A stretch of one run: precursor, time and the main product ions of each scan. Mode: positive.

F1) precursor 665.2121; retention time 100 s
25-100%	440.138 140.069 441.145
5-25%	425.115 426.118 261.152 258.069 602.339 177.048 357.181 439.234 440.281 89.055 409.111

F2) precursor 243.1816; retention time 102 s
25-100%	243.184
5-25%	139.127 77.036 81.067
0-5%	173.115 212.108 105.068 179.033 229.019 202.127 164.113 198.119

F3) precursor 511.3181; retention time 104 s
25-100%	511.324
5-25%	60.053 170.048 167.072
0-5%	234.034 69.071 422.082 203.051 455.501 261.056 427.856 467.162 426.154 357.056

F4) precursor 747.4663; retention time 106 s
25-100%	747.474
0-5%	702.458 151.079 630.307 619.967 168.095 614.177 536.134 360.109 703.886 594.921 743.687 730.453 743.876

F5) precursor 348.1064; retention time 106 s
25-100%	182.059 126.053 223.067
5-25%	207.029 224.068 233.112 183.062 331.216 105.065 120.088 268.039 184.065 139.039 308.080

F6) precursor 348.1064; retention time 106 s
25-100%	108.042 182.061 83.082 183.062
5-25%	108.079 191.106 126.056 223.061 322.186 226.139 266.154 175.072 139.078 287.193

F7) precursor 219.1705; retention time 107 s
25-100%	91.052 79.053 77.035 129.070 93.067 105.068 119.086 73.044 147.076 103.050 133.085 106.071 81.068 57.067

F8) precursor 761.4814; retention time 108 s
25-100%	761.490
0-5%	695.115 727.258 135.845 505.265 475.334

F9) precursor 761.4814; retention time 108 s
25-100%	761.489
0-5%	115.087 678.282 251.179 117.088 404.229 648.423 332.773 362.236 716.220 523.295 97.064 455.235

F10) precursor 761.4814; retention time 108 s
25-100%	761.485
0-5%	247.096 362.233 492.249 394.236 745.463 331.211 744.479 475.329 743.462 336.156 522.292 203.110 502.324

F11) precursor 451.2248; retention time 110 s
25-100%	451.227 395.168 396.170 107.044 111.052
5-25%	337.127 120.080 366.306 278.100 192.095 157.044 366.167 397.182 200.065

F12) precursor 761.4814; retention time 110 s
25-100%	761.488
0-5%	380.225 562.271 298.697 757.685 697.419 386.235 750.085 672.329 758.728

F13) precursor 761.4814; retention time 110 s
25-100%	761.486
0-5%	90.953 117.091 508.281 744.453 721.690 115.071 212.971 530.080 716.467 573.138 154.081 678.182 380.225

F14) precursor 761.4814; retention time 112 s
25-100%	590.989 744.490 310.130
5-25%	717.380 707.274 534.755

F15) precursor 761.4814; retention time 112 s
25-100%	761.482
5-25%	676.813 192.096 162.046 564.511 616.159 492.268 361.147 549.498 407.036 316.181 160.047 626.264 140.068

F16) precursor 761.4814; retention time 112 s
25-100%	761.481 73.062 434.071 151.159 140.070 749.253
5-25%	354.045 540.247 107.045 697.352 492.233 551.941 646.417 626.423

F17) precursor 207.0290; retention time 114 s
25-100%	207.030
5-25%	190.996 57.067 181.075
0-5%	172.036 191.995 175.973 95.083 188.982 133.093

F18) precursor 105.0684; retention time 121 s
25-100%	77.032 79.048 67.047 78.033
5-25%	103.045 51.977

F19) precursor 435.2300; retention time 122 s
25-100%	435.232
0-5%	215.148 163.112 165.127 377.275 250.182 271.095 407.239 391.245 380.239 309.248 206.052 199.147 109.064

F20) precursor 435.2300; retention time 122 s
25-100%	150.042 124.076 121.098 277.155 239.102 127.061 257.108 83.080 421.257 281.184 266.142 377.259 122.058 317.181

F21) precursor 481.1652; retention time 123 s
25-100%	481.171
0-5%	135.077 223.063 217.091 264.115 128.943 410.251 465.359 295.147 338.201 148.043 474.851 307.222 220.063

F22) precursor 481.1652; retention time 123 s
25-100%	481.170
0-5%	301.118 223.058 235.206 95.082 319.100 133.097 465.331 302.150 135.077 409.252 261.143 317.080 339.098

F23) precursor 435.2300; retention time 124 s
25-100%	57.068 60.053 59.057 158.092 121.062 378.149 359.209 74.062 292.195 207.027 100.044 244.202
5-25%	258.125 208.115

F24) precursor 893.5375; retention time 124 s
25-100%	893.544
0-5%	593.508 601.371 526.337 888.772 467.736 175.144

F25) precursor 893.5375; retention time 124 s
25-100%	893.542
5-25%	197.137 607.276
0-5%	775.499 495.169 640.358 877.529 481.977 352.892 691.229 603.276 604.371 887.939 516.256

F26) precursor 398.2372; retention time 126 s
25-100%	81.067 109.102
5-25%	57.031 72.077 152.125 199.069

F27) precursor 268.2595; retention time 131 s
25-100%	70.064 268.260 210.152 205.120
5-25%	71.070 55.052 94.055 124.127 91.050 81.072 85.064 197.093 131.043
0-5%	221.168

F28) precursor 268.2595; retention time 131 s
25-100%	70.064
5-25%	172.074 256.019 184.116 107.082 171.113 215.109 119.015
0-5%	256.079 237.158

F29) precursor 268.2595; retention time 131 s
25-100%	70.063 59.047 96.088 55.931 144.079 156.058 227.098 171.100 69.068
5-25%	102.026 168.079 150.051 237.126 61.011

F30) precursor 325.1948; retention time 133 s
25-100%	325.198
5-25%	129.096 133.101 155.071
0-5%	307.222 149.129 240.960 83.083 253.226

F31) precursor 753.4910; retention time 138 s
25-100%	753.495
5-25%	701.392
0-5%	146.078 139.107 86.097 281.129 642.325 372.162 722.419 160.042 413.206 425.219 95.082 702.389

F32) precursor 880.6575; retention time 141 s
25-100%	880.664
0-5%	863.656

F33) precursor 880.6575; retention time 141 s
25-100%	880.668
0-5%	862.656 844.658 808.601 533.381

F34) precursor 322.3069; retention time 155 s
25-100%	70.064 322.310
5-25%	306.249 71.065

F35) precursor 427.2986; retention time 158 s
25-100%	69.071 94.067 149.051 311.295
5-25%	427.304 171.114

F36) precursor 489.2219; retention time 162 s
25-100%	105.070 272.102 197.070 121.062 87.047
5-25%	106.073 178.065 422.317 155.079 443.151 453.327 455.334 165.106 207.070

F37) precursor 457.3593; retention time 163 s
25-100%	457.364
0-5%	223.066 223.094 374.300 425.234 301.160 442.322 339.245 111.044 425.284 389.841

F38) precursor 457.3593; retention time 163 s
25-100%	457.362
5-25%	85.100 402.283
0-5%	387.276 187.032 289.014 442.250

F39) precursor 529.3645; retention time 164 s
25-100%	529.371
5-25%	512.407 231.161
0-5%	497.326 207.061 415.164 512.233 470.306 485.057 412.286 513.502 169.985

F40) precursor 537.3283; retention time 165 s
25-100%	537.332
0-5%	151.071 242.089 261.145 521.209

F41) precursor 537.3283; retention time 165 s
25-100%	537.333
0-5%	64.975 327.191 496.687 463.251 521.320 321.200 243.231 334.871 223.092

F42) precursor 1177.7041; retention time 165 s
25-100%	1177.708
5-25%	1060.581 1110.387
0-5%	98.921 1148.618

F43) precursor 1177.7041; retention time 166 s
25-100%	1177.706
5-25%	1147.631 1112.033 1118.615 561.189
0-5%	1132.576 1118.683 1170.954 1144.214

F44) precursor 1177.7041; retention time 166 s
25-100%	1177.707 1117.655
5-25%	655.398 245.113 1021.557 789.442 750.483 977.613 802.502 390.153 836.517 87.049 833.489 1011.366

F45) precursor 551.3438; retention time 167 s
25-100%	551.349
0-5%	498.290 361.756 127.045 467.242 131.074

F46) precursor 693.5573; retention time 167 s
25-100%	693.565
0-5%	651.270 640.208 607.391

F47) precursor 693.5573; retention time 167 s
25-100%	693.564
0-5%	339.138 415.078 55.053 305.205 462.178 449.247 421.271 234.074 691.538

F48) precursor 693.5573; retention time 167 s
25-100%	693.561
0-5%	639.349 222.143 539.282 668.404 311.296 439.287 582.373 656.464 464.281 640.347 542.596 317.170 675.557

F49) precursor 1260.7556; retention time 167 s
25-100%	1214.854 1148.722

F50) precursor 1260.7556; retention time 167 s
25-100%	1260.770
5-25%	155.063 1102.117 497.218 625.228 446.879 748.458
0-5%	1254.265 884.561 1228.542 1148.664

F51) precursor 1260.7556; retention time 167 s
25-100%	59.049 1148.682 74.068 1260.757 724.867 607.752 895.463
5-25%	1148.722 693.558 720.458 1149.697 860.629 921.484 1027.472

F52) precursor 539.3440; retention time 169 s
25-100%	539.349
0-5%	210.047 456.267 105.073 289.056 537.509

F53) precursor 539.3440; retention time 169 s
25-100%	539.350
0-5%	268.272 95.085 523.263 451.311 437.278 179.172 233.188 239.153 465.279 95.096 177.117 521.351 351.219

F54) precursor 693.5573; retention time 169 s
25-100%	693.564
0-5%	647.450 538.327 369.167 308.189 664.064 242.281 556.739 465.134

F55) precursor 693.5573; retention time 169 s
25-100%	693.565
0-5%	639.351 241.235 311.288 317.165 659.407 298.202 437.325 219.171 365.125 638.344 668.697 410.419 417.229

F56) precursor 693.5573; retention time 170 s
25-100%	693.565
0-5%	276.169 655.433 100.035 691.511 689.448 304.126

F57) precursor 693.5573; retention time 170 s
25-100%	693.566
0-5%	655.017 649.524

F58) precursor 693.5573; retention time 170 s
25-100%	693.564
0-5%	385.197 317.163 691.311 691.354 467.229 318.168 233.185 551.046 264.064 689.885

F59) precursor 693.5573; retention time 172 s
25-100%	693.567
0-5%	608.344 637.852 690.321 663.308

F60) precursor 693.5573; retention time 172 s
25-100%	693.564
0-5%	512.226 515.322 402.205 677.391 295.879 608.401

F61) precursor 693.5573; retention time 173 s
25-100%	693.567
0-5%	594.713

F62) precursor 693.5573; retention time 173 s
25-100%	693.564
0-5%	197.024 679.597 295.089 398.254 311.306 455.064 493.325 375.988 649.281 626.805

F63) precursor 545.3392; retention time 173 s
25-100%	545.345
0-5%	174.151 389.214 219.102 479.280 169.989 479.234 332.012

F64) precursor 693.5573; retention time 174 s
25-100%	693.565
0-5%	637.365

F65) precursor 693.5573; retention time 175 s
25-100%	693.564
0-5%	75.044 191.097 497.257 517.277 345.102

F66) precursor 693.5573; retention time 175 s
25-100%	693.565
0-5%	308.106 369.001 522.137 552.340 482.129 263.127 337.108 689.748 389.319 553.353 689.412 301.220 378.076

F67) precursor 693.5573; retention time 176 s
25-100%	693.565
0-5%	659.457 398.204 447.303

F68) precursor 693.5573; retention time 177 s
25-100%	693.563
0-5%	490.218 154.083 239.101 569.309 690.965 660.523 581.304 690.619 690.930 654.112

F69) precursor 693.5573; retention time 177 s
25-100%	693.565
0-5%	307.152 450.232 381.296 309.164 639.576 625.292 261.846 691.229 437.333 589.377 405.877 438.339 452.467

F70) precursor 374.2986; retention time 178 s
25-100%	374.303
5-25%	151.147 205.080

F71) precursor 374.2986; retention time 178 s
25-100%	374.298
5-25%	285.217 302.183
0-5%	55.054 285.240

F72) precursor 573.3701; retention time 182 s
25-100%	573.376
0-5%	453.308

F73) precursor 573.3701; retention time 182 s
25-100%	573.375
0-5%	461.269 313.275 407.044 202.949 507.370

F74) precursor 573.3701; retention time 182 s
25-100%	573.377 324.327
5-25%	347.127 311.219 62.982 441.399
0-5%	268.098

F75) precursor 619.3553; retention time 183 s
25-100%	619.361
0-5%	162.946 375.150

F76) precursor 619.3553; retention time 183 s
25-100%	619.363
5-25%	499.310 67.058 330.779 111.043
0-5%	250.117 388.185 346.152 588.804 105.070 586.461 500.298 499.889 392.224

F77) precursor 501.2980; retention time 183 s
25-100%	501.304
0-5%	501.405

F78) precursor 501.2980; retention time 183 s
25-100%	501.303
0-5%	222.144 417.031 335.254

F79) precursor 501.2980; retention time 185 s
25-100%	501.303
5-25%	298.978 485.391
0-5%	133.068

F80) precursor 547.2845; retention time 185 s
25-100%	547.287
5-25%	165.053 529.539
0-5%	264.222

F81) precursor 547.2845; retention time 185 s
25-100%	547.289 337.301 223.059 191.111 139.072 415.276
5-25%	239.120 282.062 513.391 289.245 115.073 544.959 487.398 449.295

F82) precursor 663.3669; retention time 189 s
25-100%	663.367
0-5%	105.070 498.274 544.782 659.120

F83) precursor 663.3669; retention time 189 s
25-100%	663.367
0-5%	105.071 119.052 235.056 311.290 647.904 524.483 607.379 151.081 506.363 413.135 159.072 544.329 350.305

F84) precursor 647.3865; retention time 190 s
25-100%	647.389
5-25%	249.111 119.045 391.145
0-5%	392.142 391.205 105.069 528.362

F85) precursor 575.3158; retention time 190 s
25-100%	74.096 223.098 572.685 320.260 441.038 409.280 170.036

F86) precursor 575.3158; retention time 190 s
25-100%	575.318
5-25%	223.057 123.120 319.210 262.186 319.077 194.023
0-5%	475.329

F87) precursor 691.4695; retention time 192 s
25-100%	435.236
5-25%	436.236 437.239

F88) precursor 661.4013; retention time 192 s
25-100%	661.407
0-5%	55.054 535.412 607.375 276.190

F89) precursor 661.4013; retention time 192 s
25-100%	661.406
5-25%	69.032
0-5%	411.087 443.288 383.136 121.061 495.277 278.184 392.143 629.421 565.284 455.331 307.255 406.157

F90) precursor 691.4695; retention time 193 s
25-100%	691.472 435.233
5-25%	436.241
0-5%	453.253 603.411 687.343 295.197 471.201 592.116 436.747

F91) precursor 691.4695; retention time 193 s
25-100%	435.235 436.239
5-25%	453.239 338.169 437.239
0-5%	380.176

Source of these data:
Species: Antarctic bacteria
MS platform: Agilent QTOF
Sample: treatment: sodium nitroprusside (SNP); medium: ISP2
Study: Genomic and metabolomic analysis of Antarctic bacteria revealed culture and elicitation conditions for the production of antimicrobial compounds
